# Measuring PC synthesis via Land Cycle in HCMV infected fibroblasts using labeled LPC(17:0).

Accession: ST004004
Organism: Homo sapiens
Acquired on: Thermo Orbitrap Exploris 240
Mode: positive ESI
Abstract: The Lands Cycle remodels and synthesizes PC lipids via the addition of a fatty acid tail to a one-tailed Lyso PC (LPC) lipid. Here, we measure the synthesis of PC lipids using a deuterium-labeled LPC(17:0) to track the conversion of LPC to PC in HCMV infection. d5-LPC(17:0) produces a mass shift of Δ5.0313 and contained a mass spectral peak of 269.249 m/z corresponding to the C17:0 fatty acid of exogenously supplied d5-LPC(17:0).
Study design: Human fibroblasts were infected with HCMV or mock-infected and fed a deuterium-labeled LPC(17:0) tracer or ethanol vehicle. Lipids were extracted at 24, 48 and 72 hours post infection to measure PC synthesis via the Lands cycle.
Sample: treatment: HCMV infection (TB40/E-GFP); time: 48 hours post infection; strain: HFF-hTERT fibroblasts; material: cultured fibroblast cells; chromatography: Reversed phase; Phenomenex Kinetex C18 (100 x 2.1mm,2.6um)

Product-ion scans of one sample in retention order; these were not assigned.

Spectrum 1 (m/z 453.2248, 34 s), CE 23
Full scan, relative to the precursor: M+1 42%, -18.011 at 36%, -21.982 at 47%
strong (>30%): 228.9637 453.2249
medium (5-30%): 131.0239 292.2316 317.9678 387.2619

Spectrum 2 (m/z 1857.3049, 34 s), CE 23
strong (>30%): 194.1496 235.5986 269.8839 327.3531 374.6937 483.3432 558.6996 590.1693 679.8135 798.1658 824.1818 853.0076 854.6013 855.4617 1100.1473 1141.9089 1637.6635 1851.1929

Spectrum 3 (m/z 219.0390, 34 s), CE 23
strong (>30%): 219.0391
medium (5-30%): 54.4328 56.7210 58.1685 74.1325 84.4978 118.6913 142.6827

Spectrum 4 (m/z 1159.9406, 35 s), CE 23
strong (>30%): 158.0698 158.9900 280.2887 299.9911 312.0497 344.0321 395.2440 932.1116

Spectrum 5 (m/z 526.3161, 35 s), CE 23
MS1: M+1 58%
strong (>30%): 59.4954 59.6595 64.5859 73.9153 74.8380 80.8277 87.2947 96.7124 144.4599 155.4666 164.7128 266.4196 370.5690

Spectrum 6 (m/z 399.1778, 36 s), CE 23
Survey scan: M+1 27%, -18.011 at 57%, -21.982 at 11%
strong (>30%): 399.1775
weak (<5%): 121.0527 219.2097 221.9688 243.8546

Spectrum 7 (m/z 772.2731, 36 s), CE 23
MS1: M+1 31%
strong (>30%): 239.0947 480.5874 523.4025 566.8187 605.0150 686.3763 709.0531

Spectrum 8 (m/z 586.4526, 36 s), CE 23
strong (>30%): 83.3473 106.3222 106.4716 173.5273 192.0522 199.6400 340.3284

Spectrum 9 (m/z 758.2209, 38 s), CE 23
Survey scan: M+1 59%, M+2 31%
strong (>30%): 281.0506 299.0615 355.0696 415.0365 429.0885 503.1073
medium (5-30%): 92.0531 149.0451 172.1792 179.1481 202.0893 221.0847 225.0433 228.9615 239.0951 295.1025 341.0184 359.0279 448.1388 648.4319 758.2159

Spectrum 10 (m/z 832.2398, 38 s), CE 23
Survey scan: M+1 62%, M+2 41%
strong (>30%): 299.0621 355.0695
medium (5-30%): 97.9909 117.9695 152.8356 161.0470 202.1621 219.8943 221.0845 228.9608 239.0950 281.0510 288.3156 415.0356 429.0868 566.5120

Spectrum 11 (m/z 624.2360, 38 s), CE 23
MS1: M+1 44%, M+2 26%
strong (>30%): 139.0716 141.9141 162.8528 186.0771 284.8354 297.3447 537.9700 598.5801

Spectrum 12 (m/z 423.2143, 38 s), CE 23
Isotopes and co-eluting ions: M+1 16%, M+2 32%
strong (>30%): 423.2138
medium (5-30%): 54.9730 85.9770 166.0231 245.2786 316.0663

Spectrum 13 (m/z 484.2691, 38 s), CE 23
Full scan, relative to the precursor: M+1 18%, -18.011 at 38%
strong (>30%): 235.2289 274.1544 484.2761
medium (5-30%): 231.9653 301.2956

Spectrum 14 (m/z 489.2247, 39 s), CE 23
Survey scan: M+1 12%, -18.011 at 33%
strong (>30%): 489.2251
medium (5-30%): 76.0558 418.9948
weak (<5%): 56.0151 116.1413

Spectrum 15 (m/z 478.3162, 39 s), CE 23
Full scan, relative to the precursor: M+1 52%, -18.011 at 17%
strong (>30%): 66.9888 202.0894 222.0389 270.7207 326.8355 469.9511

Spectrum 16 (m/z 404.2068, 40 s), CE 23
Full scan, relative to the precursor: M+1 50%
strong (>30%): 56.0221 61.2560 108.6338 112.8063 136.0349 293.1873

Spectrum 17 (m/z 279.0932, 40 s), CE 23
strong (>30%): 279.0932
medium (5-30%): 52.3789 79.8451 86.7523 108.9346 127.2186

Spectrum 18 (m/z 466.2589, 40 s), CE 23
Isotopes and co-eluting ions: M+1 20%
strong (>30%): 125.9866 132.9496 169.0329 199.1169 289.7432 385.2351 432.1134

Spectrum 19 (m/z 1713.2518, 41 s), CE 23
strong (>30%): 202.0893 228.9695 287.9338 1517.7661
medium (5-30%): 229.3012 269.1580 297.8130 495.3326 562.4511

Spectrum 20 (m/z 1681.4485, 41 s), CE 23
strong (>30%): 469.1158 988.1302 1251.6520 1375.1479

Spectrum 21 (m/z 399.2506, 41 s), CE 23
strong (>30%): 77.0241 94.0973 102.9748 104.0602 122.1062 143.9618 149.8589 176.0762 211.7861

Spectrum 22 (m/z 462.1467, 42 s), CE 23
strong (>30%): 202.0894 228.9605
medium (5-30%): 67.0940 73.9009 88.9782 137.0087 188.0679 196.1896 226.2677 440.5174

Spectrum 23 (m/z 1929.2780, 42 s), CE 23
strong (>30%): 154.5342 163.9928 164.2351 184.1476 210.9791 218.9279 784.7980

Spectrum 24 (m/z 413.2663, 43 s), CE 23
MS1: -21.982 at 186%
strong (>30%): 413.2652
medium (5-30%): 55.9416 62.0094 156.7996 228.9677 332.8581 381.4631

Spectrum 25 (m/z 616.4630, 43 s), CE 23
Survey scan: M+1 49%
strong (>30%): 142.1322 191.0113 202.0893 228.9645 324.7236 386.8069

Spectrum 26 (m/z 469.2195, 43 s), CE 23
strong (>30%): 469.2214
medium (5-30%): 57.0731 66.9184 132.0352 140.0567 145.0507 228.2502 243.1524 252.7336 354.3191

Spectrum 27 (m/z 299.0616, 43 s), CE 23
strong (>30%): 146.8544 225.1268

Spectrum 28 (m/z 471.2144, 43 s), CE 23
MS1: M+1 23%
strong (>30%): 471.2138
medium (5-30%): 90.0823 217.0992 380.9283 453.9161 467.0670

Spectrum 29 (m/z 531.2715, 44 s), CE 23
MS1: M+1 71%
strong (>30%): 531.2719
medium (5-30%): 78.9722 309.1747 320.7560 347.3090

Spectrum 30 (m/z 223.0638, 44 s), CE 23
strong (>30%): 223.0638
medium (5-30%): 126.0784 154.8457 156.1270 188.0047 193.8688

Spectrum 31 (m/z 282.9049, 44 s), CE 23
strong (>30%): 74.0712 202.0894 212.7955 228.9675 245.8607

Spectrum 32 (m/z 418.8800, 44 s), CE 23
strong (>30%): 127.9211 202.0670 228.9592 228.9720 263.0321 297.0228 306.9448 320.7156 372.1877

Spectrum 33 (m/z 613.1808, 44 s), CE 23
strong (>30%): 66.9020 77.8750 126.0399 148.9982 356.0707 357.0687 358.0697 528.4927

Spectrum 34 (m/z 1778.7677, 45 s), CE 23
strong (>30%): 201.8195 202.0892 218.5938 228.9743 293.6675 303.7439 364.3530 387.4771 590.7484 619.9200 740.2578 1371.4442 1428.2745

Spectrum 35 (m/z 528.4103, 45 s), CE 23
strong (>30%): 88.9781 131.8328 190.9054 222.9317 409.9248 422.2227 429.2152

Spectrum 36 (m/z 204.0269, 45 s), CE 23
strong (>30%): 204.0269
medium (5-30%): 63.0748 110.0117 139.8547 176.8010

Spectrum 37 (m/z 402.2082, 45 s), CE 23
strong (>30%): 202.0780
medium (5-30%): 53.0174 97.0406 103.0861 331.8359 332.9113

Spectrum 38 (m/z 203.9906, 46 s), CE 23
strong (>30%): 202.0779 203.9912
medium (5-30%): 132.0881

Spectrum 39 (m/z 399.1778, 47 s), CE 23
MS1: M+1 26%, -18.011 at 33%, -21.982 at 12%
strong (>30%): 399.1779
medium (5-30%): 202.0780
weak (<5%): 107.9095 129.0788 131.0253 168.9445 266.1706 291.9170 364.2230

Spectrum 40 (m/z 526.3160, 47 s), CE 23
strong (>30%): 202.0775 228.9656
medium (5-30%): 114.8510 246.8197 308.2324 329.1821 441.0106 449.3331

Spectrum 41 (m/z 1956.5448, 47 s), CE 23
strong (>30%): 202.0778
medium (5-30%): 150.2277 163.3096 189.3520 249.9141 283.6064 347.0489 377.9180 407.6931 518.9666

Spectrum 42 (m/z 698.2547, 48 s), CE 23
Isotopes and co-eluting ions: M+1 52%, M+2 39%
strong (>30%): 202.0781
medium (5-30%): 81.8684 101.0665 114.8466 203.0831 218.2733 221.0850 381.6649 422.1116 422.1674 435.3392 536.5557

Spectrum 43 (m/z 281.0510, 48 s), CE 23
strong (>30%): 202.0780 281.0514
medium (5-30%): 71.9833 141.1264 203.0819 228.9660 254.7165

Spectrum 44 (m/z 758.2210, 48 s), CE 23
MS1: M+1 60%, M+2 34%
strong (>30%): 281.0509 299.0615 355.0696 359.0281 415.0371 429.0889 503.1070
medium (5-30%): 81.9109 149.0452 165.1712 167.0557 221.0846 225.0436 228.9669 239.0955 295.1038 315.1808 341.0186 369.1255 587.4319 687.2343

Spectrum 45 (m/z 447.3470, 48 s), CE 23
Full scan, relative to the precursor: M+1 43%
strong (>30%): 76.9483 100.0624 145.8783 187.2144 244.8293 429.1477

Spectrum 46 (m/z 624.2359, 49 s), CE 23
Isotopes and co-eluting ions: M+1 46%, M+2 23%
strong (>30%): 68.6687 71.3947 90.4767 91.4712 97.6816 103.9071 105.8340 225.4586

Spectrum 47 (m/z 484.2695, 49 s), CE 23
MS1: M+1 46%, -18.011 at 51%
strong (>30%): 484.2745
medium (5-30%): 64.9450 64.9472 124.8498 125.9780 130.8846 322.9953

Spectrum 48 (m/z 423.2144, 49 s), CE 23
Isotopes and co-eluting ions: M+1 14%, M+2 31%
strong (>30%): 423.2143
medium (5-30%): 51.7872 60.3219 60.5729 65.7142 156.1497 173.1944
weak (<5%): 60.3007

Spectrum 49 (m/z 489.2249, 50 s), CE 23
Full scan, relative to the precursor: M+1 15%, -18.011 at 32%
strong (>30%): 489.2255
medium (5-30%): 91.1151 228.9614 293.2932

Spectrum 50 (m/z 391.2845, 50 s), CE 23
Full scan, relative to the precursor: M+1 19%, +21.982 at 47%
strong (>30%): 74.0292 100.9541 126.8629 327.7273

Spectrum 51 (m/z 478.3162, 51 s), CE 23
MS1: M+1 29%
strong (>30%): 53.6951 62.1163 85.5282 203.2797 316.7187

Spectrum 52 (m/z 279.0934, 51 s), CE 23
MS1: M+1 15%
strong (>30%): 279.0933
medium (5-30%): 77.0424
weak (<5%): 146.0562 179.0276 204.9604 236.9072

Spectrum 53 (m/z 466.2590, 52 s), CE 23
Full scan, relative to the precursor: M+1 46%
strong (>30%): 78.9904 88.9782 153.9039 228.9637 231.2931 359.8519

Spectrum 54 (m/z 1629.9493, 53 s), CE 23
strong (>30%): 202.0892 211.5677 240.5670 252.1031 344.4179 452.5340 896.3295 946.4761 1400.4867

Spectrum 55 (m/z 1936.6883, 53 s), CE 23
strong (>30%): 538.6133 683.1249 968.7932 1228.5116 1420.6561 1427.1992 1447.4900

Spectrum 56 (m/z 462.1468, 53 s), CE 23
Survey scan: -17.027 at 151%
strong (>30%): 68.0899 228.9716 427.2738 445.4639
medium (5-30%): 96.0271 115.8613 370.1841

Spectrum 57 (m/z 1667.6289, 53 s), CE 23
strong (>30%): 176.6750 202.0894 238.0044 238.7207 331.5580 342.2067 353.0414 507.5227 998.4865

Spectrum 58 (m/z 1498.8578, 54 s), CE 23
strong (>30%): 202.0892 277.2271 326.8140 435.1481 775.1812 898.8939 1370.1157

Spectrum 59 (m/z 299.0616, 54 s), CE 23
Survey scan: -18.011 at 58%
strong (>30%): 116.1124 131.0251 200.0952 225.1275 228.9581 228.9737 268.0433 299.0621

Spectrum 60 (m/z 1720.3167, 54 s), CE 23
strong (>30%): 169.8470 171.4831 238.8862 331.8216 382.6366 609.5977 634.0480 790.2751 1594.7203
